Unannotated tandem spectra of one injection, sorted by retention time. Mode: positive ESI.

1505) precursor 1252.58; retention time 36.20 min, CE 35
1235.68 41
1234.58 100
1233.57 20
1217.70 22
1216.65 13
1192.67 7
1181.71 6
1124.50 22
1089.58 7
1067.77 6
1060.54 11
1003.54 7
953.56 7
946.52 18
896.60 9
799.18 6
749.66 8
742.24 10
732.41 9
685.39 12
614.49 7
557.36 7

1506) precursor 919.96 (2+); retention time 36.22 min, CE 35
1550.67 16
1438.95 13
1271.57 20
1253.40 14
1252.58 65
1200.60 14
1181.65 100
1124.60 39
1067.57 25
1010.65 26
953.54 21
902.37 51
901.42 46
900.23 13
896.63 17
883.22 13
873.58 13
820.04 24
776.51 18
749.49 48
621.45 33
550.32 45

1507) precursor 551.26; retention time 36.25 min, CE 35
534.18 100
533.19 80
532.55 31
531.02 8
523.24 34
516.32 12
515.05 18
512.93 4
507.22 8
506.37 15
505.29 8
491.26 3
488.55 3
480.15 6
456.87 7
438.24 12
437.22 18
429.15 4
419.28 6
363.22 5
347.15 9
252.11 16

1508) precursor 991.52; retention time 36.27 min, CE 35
974.58 90
973.64 100
972.65 28
963.60 54
956.58 14
946.62 15
944.83 10
927.41 15
892.55 16
878.47 66
877.75 8
876.75 16
861.48 8
860.63 11
859.97 9
805.51 14
779.64 8
777.48 10
763.21 11
761.33 8
551.40 12
480.23 7

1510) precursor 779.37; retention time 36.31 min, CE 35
762.40 98
761.54 100
760.80 54
759.01 10
757.64 13
751.42 46
744.38 19
742.94 17
734.31 20
733.14 13
666.39 41
665.56 14
664.39 58
649.39 13
648.36 10
647.33 22
646.47 12
591.29 10
551.24 42
534.32 16
480.26 26
437.17 13

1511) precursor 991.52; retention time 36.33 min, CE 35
974.50 91
973.50 100
972.59 26
963.60 62
959.17 10
956.62 10
955.77 10
946.60 26
944.99 11
942.44 10
927.58 11
892.48 13
878.62 78
877.96 17
876.90 21
862.54 12
861.49 10
860.44 23
854.58 11
761.56 12
692.53 11
551.42 9

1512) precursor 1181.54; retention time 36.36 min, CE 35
1164.68 100
1163.73 98
1163.12 46
1161.12 14
1150.88 11
1148.65 8
1146.64 48
1145.62 9
1128.42 10
1121.62 10
1067.55 27
1010.67 13
989.51 8
953.43 16
932.50 16
875.45 27
761.36 8
732.62 9
728.25 15
671.32 16
614.44 29
550.27 8

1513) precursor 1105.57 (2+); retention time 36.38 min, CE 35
1662.07 15
1548.92 20
1547.96 54
1433.95 20
1432.88 26
1334.76 26
1333.80 55
1220.63 29
1092.54 16
1091.53 57
1089.47 61
1088.47 100
1087.42 32
1084.69 16
1070.44 26
991.74 26
956.76 20
878.43 31
857.46 15
779.45 19
664.45 15
530.48 15

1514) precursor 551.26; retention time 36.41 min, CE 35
534.22 82
533.13 100
532.18 14
531.11 8
523.27 17
522.48 4
516.18 14
515.05 17
508.02 4
507.12 9
506.20 14
504.96 7
498.40 4
480.34 4
456.98 6
438.22 12
437.14 12
419.24 5
409.28 5
363.26 6
347.09 5
252.15 18

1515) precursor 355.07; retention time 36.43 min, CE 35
339.07 3
338.11 7
337.14 43
336.51 21
327.12 4
325.21 3
324.20 4
319.05 4
311.02 6
285.07 12
284.34 4
267.04 100

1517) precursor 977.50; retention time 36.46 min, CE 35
960.42 6
959.45 7
913.44 100
862.48 10
831.46 4
814.39 4
798.52 4
767.42 3
750.36 4
718.53 3
701.34 4
633.50 3
569.43 4

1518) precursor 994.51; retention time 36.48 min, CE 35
985.23 16
977.53 50
976.57 100
975.82 35
966.63 22
965.80 11
959.57 10
958.62 11
950.49 17
948.49 6
932.45 9
927.70 13
919.47 6
881.47 9
880.26 33
879.52 15
870.83 6
813.46 6
812.44 10
771.57 6
768.37 6
338.29 8

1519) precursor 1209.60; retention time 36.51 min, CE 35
1192.71 44
1191.61 100
1190.83 20
1181.55 19
1178.24 4
1174.59 16
1173.78 4
1173.01 7
1166.53 4
1165.66 53
1164.66 7
1148.59 8
1147.79 5
1108.53 10
1096.55 6
1085.60 4
1078.53 4
1055.00 5
1036.23 4
1006.35 4
937.62 4
701.19 5

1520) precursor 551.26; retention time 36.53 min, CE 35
534.30 100
533.26 70
532.50 24
530.97 7
523.19 28
516.21 16
515.30 8
507.20 8
506.29 14
505.08 6
480.32 4
457.01 5
438.28 14
437.19 12
409.33 4
381.09 5
365.30 4
363.21 7
347.25 7
324.20 4
252.13 18
249.16 5

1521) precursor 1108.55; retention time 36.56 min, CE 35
1092.75 10
1091.67 76
1090.58 100
1089.73 46
1087.88 9
1080.66 18
1073.41 9
1072.43 23
1064.68 27
1063.48 10
1046.75 15
995.28 9
994.53 17
985.93 12
937.57 17
882.31 32
823.47 14
781.41 10
763.40 17
644.40 30
465.21 15
331.46 10

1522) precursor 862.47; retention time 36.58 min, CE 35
844.69 85
843.72 97
842.86 14
841.71 15
834.66 21
833.28 19
825.91 28
817.38 10
815.67 14
808.65 12
807.66 17
802.78 13
798.52 100
781.39 10
763.29 15
762.21 25
748.69 21
747.75 26
726.86 10
647.21 18
633.45 14
603.17 12

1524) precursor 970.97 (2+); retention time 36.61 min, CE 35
1548.69 18
1420.63 16
1121.75 17
1120.60 57
1063.53 29
991.59 24
953.95 34
950.37 25
905.21 100
897.12 20
896.35 60
891.17 17
887.86 21
879.51 15
878.58 51
848.61 65
840.51 14
839.80 41
821.41 19
779.41 15
775.13 13
664.29 15

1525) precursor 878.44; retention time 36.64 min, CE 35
861.47 100
860.47 93
859.51 11
850.45 61
843.54 16
842.67 9
833.53 18
832.56 8
779.37 14
765.32 55
763.80 9
761.33 17
747.54 7
741.45 6
692.37 7
666.32 9
664.45 14
651.31 8
650.32 6
579.34 6
551.28 12
480.21 6

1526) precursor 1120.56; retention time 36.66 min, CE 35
1103.63 88
1102.61 100
1101.83 22
1092.68 57
1085.60 19
1084.71 8
1075.51 11
1074.52 8
1021.51 22
1007.67 71
1006.84 13
1005.65 10
991.62 19
990.65 12
989.41 15
973.66 10
906.59 7
893.49 10
878.58 24
860.72 9
821.46 8
793.27 11

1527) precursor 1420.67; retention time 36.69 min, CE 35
1403.63 100
1402.72 93
1392.67 35
1385.74 22
1384.69 11
1376.88 8
1375.26 9
1321.59 13
1307.75 26
1291.66 12
1290.53 8
1289.48 9
1288.33 7
1275.73 8
1206.40 7
1178.50 10
1120.51 8
1007.52 10
964.49 7
878.56 12
779.45 7
664.44 8

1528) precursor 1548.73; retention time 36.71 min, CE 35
1531.80 100
1530.73 54
1520.79 28
1514.83 9
1513.96 26
1513.03 19
1505.01 5
1503.79 7
1503.15 8
1449.58 15
1435.57 21
1432.05 6
1420.65 10
1418.75 5
1345.80 5
1336.59 5
1306.69 8
1249.62 8
1120.56 16
1007.51 6
991.51 5
878.56 6

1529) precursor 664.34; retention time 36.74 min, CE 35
654.72 6
647.45 78
646.16 100
643.88 7
636.35 35
629.20 11
628.17 14
620.35 8
619.33 15
618.35 8
571.04 7
570.12 6
551.29 21
550.03 9
517.26 8
500.33 6
446.25 7
404.22 8
402.95 6
365.27 5
347.08 7
252.15 5

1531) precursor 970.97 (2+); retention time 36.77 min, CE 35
1548.76 19
1420.65 14
1121.74 17
1120.63 47
1063.43 29
991.56 25
954.14 28
953.17 15
950.33 25
905.23 100
897.08 21
896.31 56
891.10 20
879.57 14
878.53 55
848.69 54
840.21 31
839.57 14
831.23 12
821.40 17
779.38 12
775.15 14

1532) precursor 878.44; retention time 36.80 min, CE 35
861.43 100
860.49 92
859.89 27
859.24 10
850.59 43
849.93 13
843.52 14
842.71 10
833.53 21
832.73 8
779.41 17
765.46 50
764.71 12
763.55 14
761.37 19
749.44 10
747.41 10
741.72 8
692.55 9
664.45 10
551.26 15
480.34 8

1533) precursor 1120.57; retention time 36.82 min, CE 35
1103.68 78
1102.63 100
1101.93 44
1092.74 71
1085.44 20
1084.34 16
1076.88 11
1075.59 11
1074.75 13
1021.51 22
1007.63 56
1005.82 9
991.75 15
990.71 15
989.63 19
983.74 14
934.57 9
906.54 15
892.71 9
878.51 22
860.38 13
793.40 11

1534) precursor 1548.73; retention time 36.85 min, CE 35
1531.87 100
1530.79 97
1523.76 7
1520.69 18
1514.75 18
1513.79 39
1513.05 18
1503.14 18
1470.04 8
1449.77 17
1435.72 18
1420.72 7
1418.83 9
1405.18 8
1402.46 10
1291.69 9
1208.03 7
1120.69 20
917.44 7
865.77 6
779.45 9
664.47 7

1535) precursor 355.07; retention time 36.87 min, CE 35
354.90 6
339.19 4
338.18 10
337.08 44
336.32 12
335.19 3
327.03 8
325.43 3
324.22 9
319.19 3
313.96 3
311.17 7
310.23 5
309.05 4
284.82 17
268.94 4
266.95 100

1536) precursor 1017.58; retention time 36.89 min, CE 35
1002.79 13
1000.71 52
1000.08 35
999.25 100
998.12 17
996.14 18
995.09 14
990.31 10
987.02 10
985.16 25
982.55 25
980.92 19
952.79 11
922.74 11
902.93 22
895.04 11
881.58 11
858.31 9
744.38 15
727.43 13
586.10 11
563.29 9

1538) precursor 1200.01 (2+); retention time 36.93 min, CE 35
1822.83 26
1736.85 28
1735.78 42
1589.72 49
1588.72 100
1532.72 24
1531.74 45
1474.74 34
1417.68 31
1342.56 28
1330.70 50
1182.42 93
1143.30 35
1127.68 25
1126.56 82
1041.26 60
1039.42 76
982.46 31
925.48 28
868.46 28
721.41 57
664.38 24

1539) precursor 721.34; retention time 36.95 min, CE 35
712.04 7
704.41 100
703.30 91
702.37 11
687.43 10
686.35 38
684.99 9
677.07 6
669.42 9
661.44 7
607.26 20
590.30 7
585.10 7
533.44 6
529.32 24
493.35 6
472.30 25
433.13 6
415.23 15
348.28 8
329.24 7
286.27 6

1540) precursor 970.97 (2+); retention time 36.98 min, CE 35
1548.74 28
1121.71 35
1120.59 96
1063.53 45
991.56 43
954.22 51
953.43 35
950.40 48
905.64 60
905.01 100
896.69 92
895.92 31
891.21 34
887.59 34
882.62 29
879.57 25
878.49 92
849.15 27
848.46 74
840.19 67
839.43 30
664.45 24

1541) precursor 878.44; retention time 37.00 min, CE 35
861.47 100
860.44 95
859.52 25
858.04 7
850.36 59
843.52 18
842.46 7
841.69 6
833.39 16
832.26 7
779.58 9
765.35 50
764.21 8
763.44 9
761.43 13
749.51 6
692.39 8
666.15 7
664.27 12
647.39 6
579.38 8
551.38 9

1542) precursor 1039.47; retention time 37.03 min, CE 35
1022.64 49
1021.66 100
1020.83 94
1019.81 11
1017.09 8
1009.49 12
1008.57 21
1004.47 22
1003.50 12
1002.50 14
991.55 10
990.57 12
979.63 6
925.07 14
864.36 8
847.47 11
790.42 8
751.38 7
734.44 8
733.27 12
676.31 11
433.19 8

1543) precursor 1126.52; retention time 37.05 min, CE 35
1109.60 13
1108.53 100
1107.49 12
1104.03 4
1096.72 10
1095.90 4
1092.65 5
1091.73 7
1090.67 23
1089.96 8
1080.48 5
1073.38 3
1072.51 4
1061.75 6
1011.55 3
982.39 11
908.24 3
820.33 4
763.37 7
704.50 5

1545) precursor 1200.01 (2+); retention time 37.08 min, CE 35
1822.83 30
1735.95 32
1589.71 55
1588.72 98
1532.87 22
1531.78 31
1474.76 24
1417.70 29
1330.69 50
1273.60 22
1255.56 25
1182.33 100
1127.66 27
1126.55 84
1041.26 44
1039.56 65
982.58 33
925.59 33
868.61 20
793.42 24
721.42 59
664.37 24

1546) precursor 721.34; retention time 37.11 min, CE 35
711.66 14
704.40 92
703.28 100
702.34 9
700.99 6
693.32 6
687.45 10
686.38 37
685.03 15
677.22 9
675.23 6
669.33 12
661.44 13
627.42 8
607.07 21
590.27 7
585.04 6
533.34 7
529.42 19
472.40 12
415.37 13
329.14 5

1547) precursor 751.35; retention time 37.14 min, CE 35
741.62 15
734.47 90
733.58 76
732.90 100
731.05 11
728.71 20
716.38 40
715.20 36
707.07 20
705.23 9
703.38 15
699.31 9
691.52 12
657.78 11
656.90 13
637.10 21
628.84 13
614.97 14
602.18 10
559.43 12
541.24 14
472.15 17

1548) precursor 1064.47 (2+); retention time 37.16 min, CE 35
1818.87 24
1574.49 17
1557.75 27
1482.58 20
1481.55 28
1369.64 37
1368.57 47
1254.46 24
1140.30 23
1048.24 19
1047.25 97
1046.36 100
1038.63 23
1034.14 26
1029.08 17
1020.73 17
1009.63 33
988.30 17
881.51 24
766.63 20
653.36 26
554.31 49

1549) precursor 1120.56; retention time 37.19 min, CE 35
1103.71 55
1102.63 100
1101.67 29
1092.66 34
1086.79 8
1085.04 12
1083.79 7
1075.77 14
1074.67 9
1021.60 9
1007.64 42
1006.81 8
1005.82 8
991.30 10
989.67 9
983.91 7
934.58 7
892.54 8
878.41 14
860.41 11
765.45 10
551.31 7

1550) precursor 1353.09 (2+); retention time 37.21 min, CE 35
1936.90 35
1936.14 33
1773.80 26
1772.87 81
1716.97 18
1658.95 30
1578.85 19
1514.56 20
1400.81 16
1335.70 100
1334.85 70
1327.22 18
1326.00 41
1296.55 18
1287.68 21
1197.73 19
1196.79 39
1110.71 17
1109.67 30
1038.51 44
951.37 22
751.50 65

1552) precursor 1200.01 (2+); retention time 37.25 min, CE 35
1736.76 25
1735.71 28
1589.70 52
1588.66 100
1531.70 33
1474.64 29
1417.67 40
1330.72 51
1255.55 25
1182.53 79
1181.88 50
1143.67 25
1127.64 29
1126.61 99
1041.61 25
1040.77 51
1039.60 82
1012.68 24
982.54 34
925.52 26
868.58 31
721.39 58

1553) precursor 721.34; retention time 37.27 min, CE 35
712.05 7
704.47 58
703.17 100
701.30 6
700.63 6
686.39 25
685.15 8
684.52 8
677.60 7
676.60 10
675.68 6
669.46 7
661.60 7
627.12 7
607.21 16
590.38 7
584.88 7
529.21 14
476.06 6
472.27 11
415.25 9
329.14 6

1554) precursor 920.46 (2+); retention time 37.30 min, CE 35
1253.80 19
1252.65 45
1182.64 21
1181.61 53
1124.56 25
1010.66 13
953.57 13
907.80 15
904.54 16
903.51 11
902.34 100
901.33 54
898.54 14
896.63 12
883.78 15
819.82 13
790.87 21
749.46 27
622.47 14
621.39 15
551.22 15
550.34 23

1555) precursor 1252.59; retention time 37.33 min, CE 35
1237.25 6
1235.59 49
1234.62 100
1233.53 32
1232.30 11
1223.75 7
1221.86 11
1217.75 14
1216.62 13
1215.53 7
1209.71 7
1192.53 7
1136.82 6
1129.81 9
1124.55 10
1049.66 8
1010.75 8
946.38 7
935.60 9
732.40 9
685.45 9
614.20 11

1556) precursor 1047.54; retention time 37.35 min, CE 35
1030.60 22
1029.60 100
1028.95 52
1028.22 36
1027.05 15
1019.97 17
1018.81 13
1016.44 14
1012.76 14
1011.70 26
1010.84 20
1003.52 28
1000.72 12
986.62 14
985.38 10
932.74 27
924.92 11
915.52 17
914.64 16
903.66 12
464.29 54
420.16 12

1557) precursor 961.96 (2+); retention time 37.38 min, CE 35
1548.77 24
1420.61 33
1291.80 28
1120.58 100
1045.44 65
991.69 64
944.84 13
943.05 13
932.38 57
904.93 69
896.38 58
890.90 17
887.77 14
878.51 92
848.40 76
839.80 76
830.85 15
803.31 29
779.33 19
774.91 18
689.51 16
664.39 20

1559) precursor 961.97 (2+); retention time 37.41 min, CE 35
1548.79 22
1420.60 32
1291.60 26
1121.56 39
1120.59 92
1046.57 25
1045.47 74
991.56 67
932.28 59
905.18 89
896.63 64
887.78 22
879.44 26
878.48 100
849.07 41
848.38 69
840.63 23
839.85 68
803.36 31
779.42 27
775.12 27
664.35 23

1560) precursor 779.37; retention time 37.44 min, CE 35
762.44 100
761.49 100
760.69 50
751.26 50
744.28 29
743.08 21
734.53 19
733.73 12
732.97 10
707.51 9
666.35 50
665.13 19
664.34 55
657.01 12
647.32 17
646.18 10
643.04 12
636.34 9
551.22 38
534.31 16
480.36 27
437.13 16

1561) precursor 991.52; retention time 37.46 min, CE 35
974.64 69
973.69 100
972.93 40
963.70 60
956.52 9
954.72 14
946.50 11
945.90 11
927.45 27
892.40 16
878.52 68
877.78 13
876.69 13
862.57 13
861.36 9
860.50 19
805.35 9
777.34 9
764.46 8
761.39 11
664.32 10
551.25 11

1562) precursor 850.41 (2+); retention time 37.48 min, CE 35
1268.50 10
995.26 9
977.25 20
905.70 11
836.16 9
835.20 27
833.38 44
832.20 100
831.36 42
830.23 15
826.65 17
819.88 9
814.08 16
804.08 11
795.06 13
790.83 9
779.44 32
718.35 19
705.65 17
704.99 8
664.24 17
539.37 11

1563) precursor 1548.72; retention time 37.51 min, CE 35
1531.74 100
1530.97 95
1530.24 15
1529.56 19
1525.86 11
1520.76 20
1514.59 14
1513.65 37
1512.70 14
1504.72 19
1502.60 11
1449.78 12
1435.70 25
1420.81 12
1419.84 22
1321.65 12
1317.36 12
1177.44 11
1160.91 11
1120.77 27
974.76 10
878.70 10

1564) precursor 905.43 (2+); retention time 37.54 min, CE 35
893.16 11
891.00 14
889.77 10
888.17 46
887.29 100
886.36 41
885.21 11
882.64 13
878.56 9
875.57 13
874.50 10
868.91 22
859.78 12
858.77 9
848.76 10
845.69 8
840.39 12
839.44 9
832.29 8
790.79 12
769.02 10
503.41 45

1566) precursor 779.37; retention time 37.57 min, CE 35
762.42 81
761.39 100
760.51 33
758.95 7
751.34 21
744.45 14
742.95 10
734.27 13
732.92 9
707.28 8
684.97 9
666.37 29
665.03 21
664.33 29
657.04 9
647.37 11
643.09 7
618.70 7
551.18 27
534.35 8
480.36 17
437.31 9

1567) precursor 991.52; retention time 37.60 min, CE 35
974.46 90
973.55 100
972.79 77
969.08 11
963.64 38
962.70 9
956.28 14
955.30 9
947.30 13
946.46 15
945.47 14
927.65 31
892.45 12
878.55 63
876.80 42
861.74 14
860.57 16
805.38 12
763.38 10
664.54 9
551.46 8
480.46 8

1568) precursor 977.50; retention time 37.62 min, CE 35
960.38 14
959.57 23
958.92 24
958.27 6
954.52 4
949.71 4
946.77 4
940.68 6
921.67 6
913.55 100
911.58 4
908.34 3
896.55 5
863.17 7
862.50 14
840.91 4
789.33 3
750.56 7
718.36 9
701.35 5
637.47 4
633.60 4

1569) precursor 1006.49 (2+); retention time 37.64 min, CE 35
1548.97 27
1134.48 36
1120.56 44
991.70 58
990.83 23
989.45 76
988.36 100
986.87 22
971.65 21
970.48 21
962.12 96
953.24 25
905.26 97
897.24 24
896.38 72
892.71 27
891.24 35
885.04 23
878.48 69
849.03 28
848.24 21
840.11 25

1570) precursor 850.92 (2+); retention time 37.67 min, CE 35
977.34 22
905.56 12
834.84 29
833.50 68
832.53 100
831.52 20
830.17 13
815.12 18
814.16 20
795.33 11
779.39 38
776.38 10
738.37 10
737.05 20
735.85 17
729.11 13
718.43 13
714.98 12
705.34 48
664.35 20
605.39 12
539.31 11

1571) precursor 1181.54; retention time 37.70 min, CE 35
1164.55 92
1163.58 100
1162.59 33
1159.29 10
1158.55 15
1152.61 9
1150.86 10
1150.13 26
1146.75 17
1145.95 14
1145.23 12
1136.88 17
1135.60 9
1127.71 9
1126.93 7
1108.90 7
1102.84 7
1067.33 11
880.89 8
875.51 12
728.55 15
717.55 11

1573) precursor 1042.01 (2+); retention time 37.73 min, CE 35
1808.81 22
1695.78 23
1548.83 25
1420.70 16
1291.62 17
1205.74 24
1120.60 61
1092.69 16
1025.12 12
1024.29 26
997.51 100
991.52 47
988.89 51
963.53 20
961.95 36
953.33 18
905.04 35
896.35 24
878.46 44
848.60 17
779.41 11
664.43 13

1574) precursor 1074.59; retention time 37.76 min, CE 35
1057.74 31
1056.68 52
1055.66 100
1038.48 26
928.43 46
911.40 22
846.71 82
815.32 78
798.43 90
797.57 38
780.28 43
770.28 41
702.30 41
685.16 50
684.33 33
683.22 30
667.22 41
639.36 26
617.46 24
587.29 21
571.51 45
504.33 30

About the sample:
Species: Homo sapiens
Instrument: Thermo LTQ XL
Study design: In-gel proteomic characterization of pooled exercise-induced sweat to deepen coverage of the sweat protein content. Pooled sweat was separated on two SDS-PAGE gels with different loading (peptide-based vs protein-based), and gel slices were analysed.
Preparation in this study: Sweat pooled, frozen, lyophilized; SDS-PAGE in 2 gels (175 ug peptides or 2 ug protein), slices excised, in-gel digested, reversed-phase nanoLC-MS/MS (Easy-Spray PepMap) on LTQ XL.
Fraction: gel slice 11
Treatment: exercise on treadmill
Material: sweat
Method: gel loaded with 175ug_Peptide
Data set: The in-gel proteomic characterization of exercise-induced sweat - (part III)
